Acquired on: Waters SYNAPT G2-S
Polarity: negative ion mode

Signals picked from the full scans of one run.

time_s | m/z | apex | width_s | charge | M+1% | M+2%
409 | 894.224 | 2.3e3 | 14 | 1 | 54 | -
409 | 816.236 | 1.3e3 | 17 | - | - | -
409 | 303.122 | 1.2e3 | 11 | - | - | -
413 | 835.231 | 3.8e4 | 14 | 1 | 40 | 9
413 | 834.227 | 1.0e4 | 14 | - | - | -
413 | 903.193 | 8.2e2 | 14 | 1 | 46 | -
413 | 747.223 | 5.7e2 | 9 | - | - | -
416 | 852.267 | 8.0e3 | 15 | 1 | 51 | 16
416 | 788.236 | 3.6e3 | 12 | 1 | 47 | -
416 | 689.309 | 1.3e3 | 12 | - | - | -
416 | 580.285 | 1.2e3 | 15 | - | - | -
416 | 750.311 | 9.4e2 | 12 | - | - | -
416 | 570.259 | 7.2e2 | 15 | - | - | -
422 | 802.269 | 7.1e5 | 12 | 1 | 39 | 7
422 | 870.231 | 5.9e3 | 15 | 1 | 44 | -
422 | 939.301 | 3.1e3 | 52 | 1 | 50 | 39
422 | 88.992 | 1.9e3 | 69 | - | - | -
422 | 200.965 | 1.7e3 | 41 | - | - | -
422 | 715.213 | 1.2e3 | 52 | 1 | 47 | -
422 | 462.131 | 1.1e3 | 9 | 1 | 32 | -
422 | 846.278 | 9.2e2 | 12 | - | - | -
422 | 819.250 | 7.5e2 | 21 | 1 | 62 | -
425 | 885.229 | 2.8e5 | 12 | 1 | 43 | 9
425 | 742.269 | 2.1e5 | 12 | 1 | 36 | 7
425 | 279.131 | 7.9e3 | 9 | - | - | -
425 | 480.136 | 5.0e3 | 9 | 1 | 25 | -
425 | 713.214 | 3.7e3 | 52 | - | - | -
425 | 949.325 | 1.2e3 | 18 | 1 | 58 | 24
425 | 794.243 | 9.8e2 | 12 | 1 | 47 | -
425 | 743.218 | 9.6e2 | 12 | - | - | -
425 | 854.215 | 9.4e2 | 12 | - | - | -
425 | 487.127 | 5.8e2 | 52 | 1 | 31 | -
425 | 938.195 | 5.2e2 | 12 | 1 | 62 | -
425 | 340.985 | 4.2e2 | 189 | - | - | -
425 | 127.989 | 4.2e2 | 49 | - | - | -
428 | 688.242 | 3.3e3 | 12 | 1 | 43 | -
431 | 760.237 | 1.7e3 | 14 | 1 | 42 | 14
431 | 966.310 | 8.1e2 | 296 | - | - | -
431 | 792.205 | 4.3e2 | 110 | 1 | 36 | -
434 | 738.240 | 1.1e5 | 14 | 1 | 39 | 8
